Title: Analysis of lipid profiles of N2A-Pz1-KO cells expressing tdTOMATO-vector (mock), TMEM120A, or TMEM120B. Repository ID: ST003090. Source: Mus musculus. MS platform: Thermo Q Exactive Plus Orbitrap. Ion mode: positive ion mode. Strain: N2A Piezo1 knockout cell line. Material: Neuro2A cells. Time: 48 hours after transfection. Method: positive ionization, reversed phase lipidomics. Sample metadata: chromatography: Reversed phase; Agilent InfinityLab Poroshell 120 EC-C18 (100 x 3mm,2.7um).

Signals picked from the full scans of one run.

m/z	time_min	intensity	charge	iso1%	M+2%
744.613	14.32	2.4e5	-	-	-
774.673	14.34	1.5e6	1	47	-
774.589	14.34	8.3e5	-	-	-
1525.259	14.34	5.6e5	-	-	-
845.647	14.34	3.8e5	-	-	-
1572.266	14.34	3.7e5	-	-	-
480.513	14.34	3.5e5	-	-	-
1562.299	14.34	3.1e5	-	-	-
553.566	14.34	2.8e5	-	-	-
360.180	14.34	2.4e5	-	-	-
851.692	14.35	1.4e6	1	31	-
848.651	14.35	7.9e5	-	-	-
875.756	14.35	5.9e5	1	63	-
509.540	14.35	5.2e5	-	-	-
1615.278	14.35	4.2e5	-	-	-
1522.204	14.35	3.6e5	-	-	-
666.687	14.35	3.4e5	-	-	-
1480.202	14.35	3.3e5	-	-	-
720.613	14.35	3.1e5	-	-	-
1505.205	14.35	2.9e5	-	-	-
1602.288	14.35	2.3e5	-	-	-
824.652	14.36	1.8e6	1	76	-
707.577	14.36	1.2e6	-	-	-
1551.276	14.36	7.8e5	-	-	-
1575.286	14.36	7.7e5	-	-	-
688.571	14.36	5.9e5	-	-	-
684.555	14.36	5.8e5	-	-	-
588.557	14.36	4.3e5	-	-	-
650.005	14.36	3.1e5	-	-	-
806.605	14.36	2.8e5	-	-	-
901.671	14.36	2.7e5	-	-	-
1506.220	14.38	8.7e5	1	78	-
604.578	14.38	7.4e5	-	-	-
1587.313	14.38	5.9e5	1	86	-
861.741	14.38	4.0e5	-	-	-
793.640	14.38	3.8e5	-	-	-
228.232	14.38	3.1e5	-	-	-
1464.171	14.38	2.8e5	-	-	-
812.653	14.38	2.2e5	-	-	-
598.540	14.39	1.5e6	1	44	-
1565.260	14.39	1.3e6	1	48	-
1561.295	14.39	5.0e5	-	-	-
299.258	14.39	4.9e5	-	-	-
698.254	14.39	4.7e5	-	-	-
714.587	14.39	4.2e5	-	-	-
573.528	14.39	3.4e5	-	-	-
399.250	14.39	3.0e5	-	-	-
1629.321	14.39	2.9e5	1	72	-
876.704	14.40	1.8e6	1	60	23
1574.284	14.40	7.9e5	-	-	-
1632.283	14.40	6.6e5	-	-	-
1160.275	14.40	5.3e5	-	-	-
849.655	14.40	4.5e5	-	-	-
346.333	14.40	3.7e5	-	-	-
633.615	14.40	3.6e5	-	-	-
808.641	14.40	3.4e5	-	-	-
217.107	14.40	2.6e5	-	-	-
799.604	14.42	1.2e6	-	-	-
809.649	14.42	7.0e5	1	51	-
748.585	14.42	5.9e5	-	-	-
900.668	14.42	4.4e5	-	-	-
240.268	14.42	2.6e5	-	-	-
1616.292	14.43	8.9e5	1	94	-
836.668	14.43	8.0e5	-	-	-
834.657	14.43	5.4e5	-	-	-
638.562	14.43	4.5e5	-	-	-
1606.263	14.43	4.0e5	-	-	-
309.227	14.43	2.7e5	-	-	-
832.689	14.43	2.6e5	-	-	-
736.575	14.43	2.5e5	-	-	-
611.560	14.45	1.7e6	1	31	-
832.240	14.45	1.2e6	-	-	-
1633.290	14.45	6.8e5	1	48	-
629.571	14.45	4.9e5	-	-	-
1177.302	14.45	4.4e5	-	-	-
1631.273	14.45	4.2e5	-	-	-
641.511	14.45	4.0e5	-	-	-
1658.299	14.45	3.3e5	1	128	73
811.685	14.46	1.0e6	1	30	-
839.699	14.46	4.4e5	-	-	-
205.086	14.46	4.2e5	-	-	-
854.662	14.46	3.4e5	1	68	-
846.694	14.46	3.2e5	-	-	-
1161.279	14.46	2.8e5	-	-	-
835.665	14.47	1.6e6	-	-	-
974.749	14.47	1.4e6	1	51	-
833.240	14.47	1.0e6	-	-	-
850.667	14.47	1.0e6	-	-	-
576.571	14.47	8.2e5	1	45	-
648.605	14.47	6.2e5	-	-	-
749.589	14.47	4.7e5	-	-	-
529.510	14.47	4.4e5	-	-	-
790.687	14.47	4.2e5	-	-	-
1618.300	14.47	3.6e5	-	-	-
816.614	14.47	3.4e5	-	-	-
833.710	14.47	3.2e5	-	-	-
794.642	14.47	2.7e5	-	-	-
902.720	14.47	2.7e5	-	-	-
624.556	14.49	1.3e6	1	50	-
466.425	14.49	1.3e6	1	40	-
614.572	14.49	7.6e5	1	46	43
741.707	14.49	5.3e5	-	-	-
816.607	14.49	5.0e5	-	-	-
343.154	14.49	4.7e5	-	-	-
379.252	14.49	4.1e5	-	-	-
420.319	14.49	2.5e5	-	-	-
792.613	14.49	2.5e5	-	-	-
388.342	14.49	2.4e5	-	-	-
826.668	14.50	1.8e6	1	55	-
864.645	14.50	1.4e6	-	-	-
845.672	14.50	1.2e6	1	23	-
803.689	14.50	6.8e5	-	-	-
727.692	14.50	5.5e5	-	-	-
637.576	14.50	4.7e5	-	-	-
566.551	14.50	2.8e5	-	-	-
228.196	14.50	2.4e5	-	-	-
251.185	14.50	2.3e5	-	-	-
754.616	14.50	2.1e5	-	-	-
569.514	14.51	1.0e6	1	48	-
686.592	14.51	8.6e5	1	40	-
851.670	14.51	7.1e5	-	-	-
834.237	14.51	6.6e5	1	58	-
1071.583	14.51	5.4e5	-	-	-
798.681	14.51	5.1e5	-	-	-
756.634	14.51	3.5e5	-	-	-
285.154	14.51	2.4e5	-	-	-
651.553	14.52	1.8e6	1	43	-
608.561	14.52	1.5e6	1	48	-
285.242	14.52	1.1e6	1	27	-
572.561	14.52	5.1e5	1	40	-
976.756	14.52	4.7e5	-	-	-
640.588	14.54	1.6e6	-	-	-
824.616	14.54	1.2e6	1	56	-
677.569	14.54	9.2e5	1	45	-
827.699	14.54	7.9e5	-	-	-
696.613	14.54	3.1e5	-	-	-
742.711	14.54	2.5e5	-	-	-
461.366	14.54	2.3e5	-	-	-
595.529	14.55	1.4e6	1	52	-
784.621	14.55	1.3e6	1	50	-
814.669	14.55	5.8e5	-	-	-
696.650	14.55	5.5e5	-	-	-
921.697	14.55	4.5e5	-	-	-
670.634	14.55	3.8e5	-	-	-
226.180	14.55	3.6e5	-	-	-
772.273	14.55	3.3e5	-	-	-
668.595	14.55	3.0e5	-	-	-
642.580	14.55	2.4e5	-	-	-
682.634	14.57	8.9e5	1	62	-
851.635	14.57	7.9e5	-	-	-
602.587	14.57	6.2e5	-	-	-
656.618	14.57	5.3e5	-	-	-
634.576	14.57	4.5e5	-	-	-
296.331	14.57	3.8e5	-	-	-
651.575	14.57	2.9e5	-	-	-
685.645	14.57	2.8e5	-	-	-
751.584	14.57	2.6e5	-	-	-
332.149	14.57	2.1e5	-	-	-
686.571	14.58	1.6e6	1	48	-
641.591	14.58	9.5e5	-	-	-
535.508	14.58	8.4e5	-	-	-
640.623	14.58	2.1e5	-	-	-
735.609	14.59	9.6e5	1	29	-
746.627	14.59	9.1e5	-	-	-
920.694	14.59	7.2e5	-	-	-
628.602	14.59	6.7e5	1	49	-
890.662	14.59	4.0e5	-	-	-
406.280	14.59	3.6e5	-	-	-
622.548	14.59	3.5e5	-	-	-
1212.033	14.59	3.3e5	-	-	-
789.683	14.59	3.1e5	-	-	-
660.613	14.59	2.8e5	-	-	-
576.504	14.59	2.6e5	-	-	-
981.821	14.59	2.4e5	-	-	-
537.879	14.59	2.3e5	-	-	-
612.589	14.59	2.0e5	-	-	-
666.603	14.61	1.5e6	-	-	-
906.258	14.61	9.2e5	-	-	-
907.259	14.61	8.9e5	1	64	44
608.597	14.61	7.5e5	-	-	-
698.629	14.61	6.1e5	-	-	-
722.629	14.61	4.1e5	-	-	-
653.655	14.61	2.8e5	-	-	-
720.554	14.61	2.5e5	-	-	-
1619.308	14.61	2.1e5	-	-	-
667.527	14.62	1.6e6	1	54	-
558.488	14.62	4.0e5	-	-	-
627.534	14.62	3.5e5	-	-	-
828.702	14.62	3.4e5	-	-	-
902.683	14.62	3.3e5	-	-	-
594.600	14.62	3.1e5	-	-	-
388.342	14.62	2.7e5	-	-	-
734.607	14.63	1.5e6	-	-	-
644.561	14.63	1.5e6	1	46	-
850.632	14.63	1.4e6	-	-	-
600.556	14.63	1.3e6	1	38	-
621.545	14.63	7.7e5	-	-	-
650.571	14.63	6.5e5	-	-	-
708.649	14.63	5.9e5	1	60	-
742.619	14.63	5.0e5	-	-	-
